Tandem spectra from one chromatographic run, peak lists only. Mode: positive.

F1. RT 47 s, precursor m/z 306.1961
175.070 [100%]
147.077 [86%]
219.133 [63%]
132.102 [47%]
288.155 [17%]
289.158 [15%]
176.076 [14%]
173.127 [14%]
220.139 [13%]
157.061 [13%]

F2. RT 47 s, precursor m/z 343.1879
163.076 [100%]
105.034 [36%]
164.078 [14%]
106.040 [12%]
185.167 [11%]
303.230 [7%]
285.004 [7%]
341.266 [7%]
143.012 [6%]
149.054 [6%]

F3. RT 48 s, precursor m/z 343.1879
163.075 [100%]
105.032 [36%]
164.079 [17%]
120.061 [4%]
341.201 [4%]
148.097 [4%]

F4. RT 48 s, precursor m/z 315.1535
149.059 [100%]
105.034 [36%]
150.063 [16%]
201.123 [10%]
217.092 [6%]
159.077 [5%]
244.108 [5%]
95.968 [5%]
106.036 [5%]
117.938 [5%]

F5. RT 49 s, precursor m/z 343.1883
163.075 [100%]
105.034 [49%]
164.079 [17%]

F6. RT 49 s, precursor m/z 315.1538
149.060 [100%]
105.034 [41%]
150.063 [21%]
221.036 [7%]
313.097 [7%]
201.125 [6%]
296.291 [6%]
106.041 [6%]
114.054 [6%]
191.055 [6%]

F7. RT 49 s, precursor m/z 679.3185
365.135 [100%]
337.105 [51%]
366.138 [23%]
338.110 [9%]
367.142 [8%]
127.053 [5%]
355.036 [4%]
454.520 [4%]

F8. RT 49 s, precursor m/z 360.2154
163.075 [100%]
105.033 [24%]
164.078 [16%]

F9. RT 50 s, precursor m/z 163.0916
105.034 [100%]
127.073 [11%]
131.011 [8%]
140.034 [7%]
106.036 [7%]
109.041 [7%]
132.976 [6%]
118.089 [6%]
128.002 [6%]
160.979 [6%]

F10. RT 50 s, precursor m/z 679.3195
365.134 [100%]
337.106 [71%]
366.140 [37%]
338.107 [17%]
339.101 [9%]
646.554 [5%]
585.141 [5%]
171.011 [5%]
429.052 [5%]
253.000 [4%]

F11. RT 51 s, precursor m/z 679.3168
365.134 [100%]
337.104 [40%]
366.136 [18%]
338.108 [11%]

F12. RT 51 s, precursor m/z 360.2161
163.075 [100%]
105.034 [22%]
164.078 [11%]
106.037 [7%]

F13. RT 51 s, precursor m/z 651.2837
337.104 [100%]
338.108 [36%]
306.165 [11%]
255.088 [8%]
434.982 [7%]
101.059 [7%]
219.148 [7%]
142.822 [6%]
338.181 [6%]
284.132 [6%]

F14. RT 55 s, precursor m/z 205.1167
188.070 [100%]
159.090 [25%]
146.063 [23%]
189.074 [18%]
118.065 [10%]
131.070 [8%]
145.935 [8%]
119.068 [8%]
143.073 [8%]
115.052 [8%]

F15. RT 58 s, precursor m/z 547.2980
205.097 [100%]
188.071 [84%]
337.107 [33%]
146.060 [26%]
206.098 [19%]
144.079 [17%]
233.078 [14%]
118.065 [14%]
189.073 [13%]
338.107 [10%]

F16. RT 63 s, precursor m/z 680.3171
365.135 [100%]
337.104 [52%]
366.138 [23%]
338.110 [12%]
295.036 [6%]
367.140 [6%]
473.024 [6%]
343.172 [5%]
405.127 [5%]
368.124 [4%]

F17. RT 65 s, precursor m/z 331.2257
149.059 [100%]
105.032 [18%]
150.062 [14%]
317.118 [6%]
175.104 [5%]
199.066 [5%]
151.098 [4%]
203.103 [4%]
267.158 [4%]

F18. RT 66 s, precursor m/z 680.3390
365.136 [100%]
337.105 [76%]
366.141 [28%]
367.141 [11%]
105.033 [8%]
338.108 [7%]
205.094 [7%]
339.118 [5%]
340.059 [5%]
278.995 [5%]

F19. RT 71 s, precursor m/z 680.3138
365.136 [100%]
337.104 [61%]
366.137 [22%]
338.108 [17%]
339.105 [7%]

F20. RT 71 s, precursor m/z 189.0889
146.060 [100%]
118.065 [26%]
144.079 [18%]
147.064 [16%]
115.054 [15%]
170.060 [12%]
143.072 [11%]
117.058 [10%]
142.064 [6%]
91.053 [5%]

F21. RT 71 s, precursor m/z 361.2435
163.076 [100%]
105.033 [42%]
164.080 [16%]
188.072 [9%]
106.038 [6%]
263.079 [5%]
118.069 [4%]
205.096 [4%]
227.172 [4%]

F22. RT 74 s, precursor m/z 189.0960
146.060 [100%]
115.054 [21%]
143.072 [17%]
144.080 [15%]
118.066 [15%]
142.063 [14%]
117.059 [14%]
116.052 [8%]
147.062 [7%]
170.061 [6%]

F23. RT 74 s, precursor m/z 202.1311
188.071 [100%]
146.061 [19%]
118.065 [13%]
142.065 [7%]
144.079 [6%]
159.090 [6%]
132.080 [5%]
130.065 [5%]
143.068 [4%]

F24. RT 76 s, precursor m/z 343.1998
163.075 [100%]
105.032 [49%]
183.100 [23%]
164.077 [13%]
167.074 [6%]
184.102 [6%]
101.059 [5%]
326.080 [5%]
214.118 [4%]
229.061 [4%]

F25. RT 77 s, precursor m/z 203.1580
188.071 [100%]
146.060 [35%]
115.055 [15%]
117.059 [11%]
143.074 [11%]
118.065 [9%]
189.073 [8%]
144.078 [8%]
142.064 [5%]
159.092 [5%]

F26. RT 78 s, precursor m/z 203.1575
188.071 [100%]
146.060 [36%]
115.055 [24%]
144.078 [23%]
118.065 [22%]
143.074 [20%]
147.063 [20%]
130.064 [12%]
117.057 [12%]
127.059 [11%]

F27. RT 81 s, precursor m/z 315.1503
149.060 [100%]
105.034 [24%]
150.062 [12%]
273.131 [5%]
313.213 [5%]
255.142 [4%]
294.176 [4%]
296.096 [4%]
161.997 [4%]

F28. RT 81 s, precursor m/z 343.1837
163.075 [100%]
105.033 [46%]
183.100 [17%]
164.077 [15%]
184.103 [7%]
139.062 [5%]
251.103 [5%]
106.038 [4%]
242.963 [4%]
149.054 [4%]

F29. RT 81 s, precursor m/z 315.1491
149.060 [100%]
105.033 [30%]
150.061 [21%]
130.062 [5%]
203.134 [5%]
215.015 [5%]
126.057 [5%]
158.078 [5%]
171.159 [5%]
183.040 [5%]

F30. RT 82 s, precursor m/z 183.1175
141.956 [100%]
97.969 [84%]
159.970 [61%]
113.965 [53%]
138.086 [36%]
160.069 [33%]
120.039 [31%]
121.039 [31%]
165.087 [31%]
119.083 [30%]

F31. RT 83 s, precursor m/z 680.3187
365.135 [100%]
337.106 [40%]
366.138 [22%]
338.106 [13%]
339.113 [6%]
105.033 [6%]
219.089 [5%]
233.078 [5%]
272.012 [5%]
501.174 [5%]

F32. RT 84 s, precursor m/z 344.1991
163.076 [100%]
105.034 [51%]
183.100 [19%]
164.078 [16%]
165.077 [6%]
106.040 [5%]

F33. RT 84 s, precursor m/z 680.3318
365.137 [100%]
366.141 [58%]
337.105 [58%]
338.104 [22%]
367.142 [11%]
598.573 [6%]
316.119 [6%]
340.969 [6%]
503.736 [6%]
249.091 [5%]

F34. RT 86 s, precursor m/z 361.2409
163.076 [100%]
105.033 [27%]
164.078 [18%]
106.038 [6%]
166.091 [5%]
312.024 [5%]
287.119 [4%]
126.024 [4%]
165.088 [4%]
230.115 [4%]

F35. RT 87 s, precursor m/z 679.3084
365.136 [100%]
337.103 [58%]
366.139 [30%]
338.100 [9%]
278.049 [7%]
367.141 [6%]
453.029 [5%]
437.012 [5%]
392.777 [5%]
452.082 [5%]

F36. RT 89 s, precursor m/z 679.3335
365.136 [100%]
337.105 [56%]
366.138 [35%]
338.108 [17%]
368.162 [7%]
213.057 [5%]
506.176 [5%]
283.040 [4%]

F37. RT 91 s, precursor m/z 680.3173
365.136 [100%]
337.104 [64%]
366.137 [49%]
338.106 [15%]
367.140 [12%]
529.415 [6%]
274.938 [6%]
209.992 [5%]
339.117 [5%]
365.193 [5%]

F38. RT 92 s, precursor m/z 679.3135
365.136 [100%]
337.105 [39%]
366.138 [25%]
338.109 [10%]
365.218 [5%]
203.100 [4%]
367.141 [4%]

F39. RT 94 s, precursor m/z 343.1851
163.074 [100%]
105.033 [41%]
164.079 [18%]
183.101 [5%]

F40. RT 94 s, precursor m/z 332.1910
149.060 [100%]
150.062 [21%]
105.033 [20%]
106.038 [10%]
132.105 [6%]
294.203 [6%]
104.876 [6%]
199.181 [5%]
251.144 [5%]
292.120 [5%]

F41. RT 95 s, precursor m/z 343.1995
163.075 [100%]
105.033 [41%]
164.077 [16%]
323.096 [5%]
332.139 [5%]
210.096 [4%]
259.983 [4%]
136.075 [4%]

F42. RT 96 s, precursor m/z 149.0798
105.034 [100%]
90.022 [22%]
113.064 [18%]
117.039 [17%]
107.051 [16%]
113.962 [16%]
132.003 [16%]
116.082 [15%]
132.953 [14%]
133.017 [14%]

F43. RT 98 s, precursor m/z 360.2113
163.075 [100%]
105.034 [34%]
164.081 [15%]
343.149 [11%]
209.088 [5%]
199.064 [4%]

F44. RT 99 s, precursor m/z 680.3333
365.136 [100%]
337.105 [78%]
366.140 [39%]
338.107 [14%]
367.136 [6%]
366.196 [4%]
589.690 [4%]

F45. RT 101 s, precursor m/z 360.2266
163.075 [100%]
343.153 [34%]
164.080 [16%]
105.033 [14%]
319.178 [7%]
200.040 [5%]
163.112 [5%]
211.065 [5%]
241.086 [5%]
106.050 [5%]

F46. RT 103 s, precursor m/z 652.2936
337.105 [100%]
338.109 [35%]
339.115 [10%]
188.077 [8%]
649.287 [7%]
494.096 [5%]
568.548 [5%]
478.540 [5%]
264.025 [5%]
228.012 [4%]

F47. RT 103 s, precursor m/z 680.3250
365.135 [100%]
337.105 [88%]
366.138 [28%]
338.108 [11%]
367.149 [10%]
339.110 [6%]
452.707 [5%]
594.499 [5%]
504.147 [5%]
392.143 [4%]

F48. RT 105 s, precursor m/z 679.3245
365.136 [100%]
337.104 [54%]
366.139 [25%]
367.139 [13%]
338.109 [12%]
673.981 [6%]
510.263 [5%]
457.087 [5%]
339.115 [4%]
215.038 [4%]

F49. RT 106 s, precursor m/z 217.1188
144.080 [100%]
105.033 [11%]
143.072 [10%]
183.101 [7%]
197.008 [7%]
120.080 [6%]
171.089 [6%]
127.055 [6%]
145.084 [6%]
103.053 [6%]

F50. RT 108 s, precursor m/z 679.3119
365.136 [100%]
337.107 [54%]
366.140 [30%]
338.105 [8%]
367.142 [6%]
339.112 [5%]

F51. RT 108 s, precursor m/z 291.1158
139.039 [100%]
123.043 [57%]
207.065 [26%]
188.070 [24%]
140.040 [19%]
249.080 [18%]
147.045 [18%]
165.055 [16%]
205.097 [15%]
273.078 [14%]

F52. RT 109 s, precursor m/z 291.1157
139.039 [100%]
123.044 [39%]
165.055 [37%]
207.066 [19%]
119.050 [18%]
163.037 [13%]
161.062 [11%]
147.044 [11%]
180.064 [10%]
107.047 [9%]

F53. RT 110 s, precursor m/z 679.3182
365.136 [100%]
337.105 [52%]
366.137 [17%]
338.110 [13%]
261.026 [5%]
367.142 [5%]
467.062 [5%]
383.126 [4%]
612.260 [4%]
110.074 [4%]

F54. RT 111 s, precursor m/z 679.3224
365.136 [100%]
337.105 [65%]
366.139 [36%]
338.112 [24%]
527.276 [6%]
268.186 [5%]
364.699 [5%]
155.088 [5%]
257.246 [5%]
339.134 [5%]

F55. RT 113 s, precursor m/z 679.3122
365.136 [100%]
337.104 [45%]
366.139 [26%]
338.106 [9%]
528.125 [5%]
625.709 [5%]
583.271 [5%]
367.153 [5%]
473.196 [5%]

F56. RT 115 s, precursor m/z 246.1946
187.096 [100%]
188.101 [21%]
189.098 [19%]
144.103 [16%]
159.090 [12%]
111.976 [11%]
136.076 [11%]
151.044 [11%]
169.967 [11%]
129.100 [11%]

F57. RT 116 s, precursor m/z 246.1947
187.096 [100%]
178.089 [9%]
136.085 [9%]
209.091 [9%]
188.101 [8%]
215.131 [8%]
183.034 [8%]
141.090 [7%]
181.081 [7%]
193.097 [7%]

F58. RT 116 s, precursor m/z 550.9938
337.107 [100%]
365.139 [79%]
549.292 [63%]
366.139 [60%]
349.186 [53%]
431.231 [50%]
492.219 [50%]
227.111 [48%]
538.499 [47%]
536.994 [45%]

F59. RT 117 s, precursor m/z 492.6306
291.088 [100%]
422.209 [99%]
175.115 [88%]
432.251 [71%]
337.102 [67%]
317.173 [64%]
450.719 [63%]
288.199 [62%]
139.041 [60%]
490.281 [58%]

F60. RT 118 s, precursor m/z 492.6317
291.085 [100%]
422.208 [84%]
486.581 [59%]
422.704 [56%]
450.719 [44%]
489.271 [41%]
486.910 [40%]
175.119 [38%]
408.208 [34%]
413.208 [31%]

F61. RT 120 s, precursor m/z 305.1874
137.060 [100%]
122.039 [37%]
273.108 [34%]
129.103 [30%]
205.097 [28%]
270.107 [24%]
253.082 [24%]
143.100 [21%]
125.999 [20%]
138.063 [20%]

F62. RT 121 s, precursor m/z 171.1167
169.050 [100%]
141.055 [86%]
111.007 [28%]
93.034 [22%]
109.028 [19%]
102.053 [16%]
162.032 [15%]
138.044 [14%]
148.979 [14%]
141.088 [14%]

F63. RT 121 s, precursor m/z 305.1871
137.059 [100%]
281.998 [25%]
240.128 [20%]
138.061 [18%]
123.038 [17%]
249.141 [16%]
285.105 [12%]
218.078 [12%]
221.050 [12%]
122.036 [11%]

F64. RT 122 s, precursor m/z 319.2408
171.099 [100%]
172.102 [11%]

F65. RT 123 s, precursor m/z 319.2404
171.099 [100%]
172.102 [19%]
173.130 [5%]

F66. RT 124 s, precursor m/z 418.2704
106.048 [100%]
356.706 [99%]
219.136 [67%]
180.114 [58%]
129.101 [57%]
409.228 [50%]
201.128 [49%]
365.712 [49%]
416.252 [49%]
399.207 [48%]

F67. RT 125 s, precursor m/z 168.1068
149.117 [100%]
141.054 [23%]
139.076 [12%]
150.121 [12%]
111.009 [11%]
131.103 [11%]
117.089 [11%]
126.035 [10%]
123.082 [9%]
114.043 [9%]

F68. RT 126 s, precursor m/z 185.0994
153.055 [100%]
154.061 [68%]
165.089 [37%]
125.059 [33%]
170.056 [22%]
97.970 [15%]
109.065 [14%]
139.041 [14%]
141.960 [14%]
169.050 [13%]

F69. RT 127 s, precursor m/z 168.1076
149.116 [100%]
117.092 [22%]
150.121 [13%]
105.069 [9%]
111.042 [9%]
131.107 [9%]
151.081 [9%]
139.073 [7%]
141.067 [7%]
109.075 [6%]

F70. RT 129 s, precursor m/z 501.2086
137.060 [100%]
344.665 [41%]
486.576 [41%]
331.122 [40%]
497.030 [40%]
285.085 [39%]
456.540 [39%]
489.770 [39%]
181.060 [37%]
344.115 [37%]

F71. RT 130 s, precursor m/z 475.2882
229.120 [100%]
247.128 [96%]
344.145 [56%]
473.272 [31%]
185.082 [23%]
201.124 [23%]
230.123 [20%]
376.172 [18%]
248.128 [17%]
342.177 [17%]

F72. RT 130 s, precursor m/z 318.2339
171.099 [100%]
281.104 [29%]
150.063 [24%]
263.093 [20%]
209.079 [18%]
187.109 [18%]
159.113 [17%]
194.056 [14%]
197.078 [13%]
299.109 [12%]

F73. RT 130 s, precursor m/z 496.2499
185.081 [100%]
153.053 [28%]
281.101 [25%]
186.084 [23%]
125.060 [16%]
209.080 [15%]
154.062 [12%]
170.055 [12%]
227.092 [12%]
228.094 [11%]

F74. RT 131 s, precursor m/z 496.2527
185.081 [100%]
281.103 [20%]
154.060 [19%]
209.082 [15%]
227.092 [13%]
347.136 [13%]
299.112 [12%]
153.056 [11%]
186.086 [10%]
133.050 [8%]

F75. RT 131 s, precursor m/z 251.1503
203.027 [100%]
148.991 [76%]
160.077 [76%]
220.085 [76%]
114.985 [73%]
134.037 [73%]
215.055 [73%]
139.053 [70%]
160.039 [70%]
112.986 [67%]

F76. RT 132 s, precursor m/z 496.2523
185.081 [100%]
281.100 [45%]
227.093 [41%]
209.079 [32%]
154.060 [31%]
153.056 [28%]
125.059 [19%]
186.082 [18%]
133.050 [18%]
317.122 [18%]

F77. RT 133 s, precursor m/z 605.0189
365.136 [100%]
280.132 [72%]
182.081 [61%]
337.154 [60%]
599.619 [60%]
227.114 [53%]
422.208 [51%]
495.222 [50%]
598.958 [49%]
599.281 [45%]

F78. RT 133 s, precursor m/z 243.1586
197.128 [100%]
132.101 [39%]
129.065 [12%]
133.106 [11%]
241.104 [10%]
239.145 [8%]
153.091 [7%]
209.120 [7%]
128.063 [7%]
184.134 [7%]

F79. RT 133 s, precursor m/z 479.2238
227.091 [100%]
209.082 [92%]
281.102 [83%]
251.089 [55%]
197.080 [52%]
185.080 [44%]
194.059 [32%]
263.093 [26%]
182.057 [25%]
133.050 [24%]

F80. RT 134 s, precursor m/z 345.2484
185.081 [100%]
163.075 [85%]
327.200 [58%]
214.119 [53%]
133.085 [43%]
246.145 [38%]
105.033 [26%]
177.112 [17%]
187.109 [16%]
328.199 [13%]

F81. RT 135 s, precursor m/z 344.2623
327.201 [100%]
163.076 [76%]
185.080 [62%]
133.086 [45%]
105.034 [40%]
187.107 [32%]
177.113 [30%]
125.060 [16%]
328.204 [16%]
214.117 [15%]

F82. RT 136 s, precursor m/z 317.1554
149.060 [100%]
105.035 [38%]
209.080 [35%]
227.091 [26%]
263.092 [22%]
194.059 [19%]
197.079 [15%]
150.065 [15%]
235.093 [15%]
133.032 [12%]

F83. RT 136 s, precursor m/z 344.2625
327.202 [100%]
163.075 [64%]
133.086 [56%]
105.033 [46%]
177.112 [38%]
328.203 [21%]
283.177 [12%]
164.079 [12%]
187.105 [12%]
239.151 [10%]

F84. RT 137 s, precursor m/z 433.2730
284.124 [100%]
231.170 [34%]
203.069 [33%]
302.133 [28%]
285.125 [19%]
256.129 [18%]
185.055 [13%]
110.070 [12%]
195.103 [11%]
130.048 [11%]

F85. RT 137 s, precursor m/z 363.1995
163.075 [100%]
143.117 [93%]
164.078 [74%]
129.104 [68%]
171.114 [54%]
165.080 [53%]
201.147 [50%]
213.162 [47%]
160.052 [45%]
219.101 [38%]

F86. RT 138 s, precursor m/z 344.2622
163.075 [100%]
327.201 [58%]
105.034 [54%]
133.084 [38%]
164.076 [14%]
177.112 [13%]
328.202 [11%]
311.066 [11%]
247.124 [8%]
329.207 [8%]

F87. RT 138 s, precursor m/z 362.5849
163.075 [100%]
105.033 [66%]
164.079 [21%]
143.116 [19%]
171.111 [19%]
343.155 [14%]
213.159 [13%]
305.155 [13%]
360.215 [12%]
344.161 [11%]

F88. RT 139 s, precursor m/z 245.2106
132.101 [100%]
197.130 [57%]
211.132 [30%]
243.132 [28%]
212.137 [24%]
129.066 [22%]
151.113 [22%]
133.105 [19%]
198.132 [16%]
153.090 [15%]

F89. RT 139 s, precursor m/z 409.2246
227.089 [100%]
265.113 [98%]
407.190 [98%]
159.092 [68%]
314.132 [68%]
257.169 [66%]
322.057 [66%]
195.083 [63%]
197.129 [63%]
241.120 [63%]

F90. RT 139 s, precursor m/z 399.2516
110.072 [100%]
397.148 [98%]
358.179 [95%]
185.162 [76%]
213.090 [64%]
213.163 [59%]
255.117 [48%]
272.140 [48%]
266.122 [47%]
339.148 [45%]

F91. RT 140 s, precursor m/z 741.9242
382.146 [100%]
485.245 [69%]
229.100 [64%]
400.152 [45%]
495.233 [45%]
354.181 [44%]
343.137 [39%]
297.126 [38%]
738.336 [37%]
172.069 [35%]

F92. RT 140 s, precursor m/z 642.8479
579.286 [100%]
139.051 [93%]
223.106 [93%]
99.062 [87%]
279.135 [76%]
641.246 [74%]
254.159 [67%]
365.135 [65%]
422.905 [65%]
572.984 [61%]

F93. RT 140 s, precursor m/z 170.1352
152.107 [100%]
153.111 [10%]
123.078 [10%]
124.114 [10%]
110.101 [7%]
134.097 [7%]
94.065 [6%]
149.069 [6%]
110.981 [6%]
141.088 [6%]

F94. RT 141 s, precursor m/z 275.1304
202.086 [100%]
159.091 [40%]
188.071 [16%]
184.076 [14%]
130.065 [13%]
203.090 [10%]
258.077 [10%]
212.070 [10%]
129.071 [9%]
156.079 [9%]

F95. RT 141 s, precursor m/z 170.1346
152.107 [100%]
128.106 [13%]
123.080 [13%]
110.098 [11%]
153.109 [11%]
124.112 [8%]
112.077 [8%]
130.010 [7%]
141.091 [7%]
150.015 [7%]

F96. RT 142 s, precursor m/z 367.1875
365.137 [100%]
207.116 [4%]
136.074 [4%]

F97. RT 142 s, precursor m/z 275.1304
202.086 [100%]
159.092 [47%]
258.076 [29%]
129.070 [15%]
184.075 [14%]
188.069 [12%]
160.096 [11%]
203.090 [10%]
156.080 [10%]
240.067 [8%]

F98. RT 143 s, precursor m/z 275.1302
202.086 [100%]
159.092 [45%]
258.076 [20%]
129.071 [18%]
156.081 [18%]
130.066 [18%]
184.076 [17%]
128.061 [14%]
203.090 [11%]
188.069 [10%]

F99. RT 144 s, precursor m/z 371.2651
133.086 [100%]
177.111 [35%]
221.140 [26%]
327.202 [19%]
369.133 [15%]
134.087 [14%]
175.091 [11%]
120.080 [9%]
239.145 [9%]
265.160 [8%]

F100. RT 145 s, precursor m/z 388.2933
371.228 [100%]
133.086 [35%]
372.231 [28%]
177.112 [27%]
221.138 [11%]
283.174 [10%]
327.201 [8%]
239.152 [8%]
134.095 [5%]
265.162 [5%]

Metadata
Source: Homo sapiens
Instrument: maXis
Material: skin swab
Project: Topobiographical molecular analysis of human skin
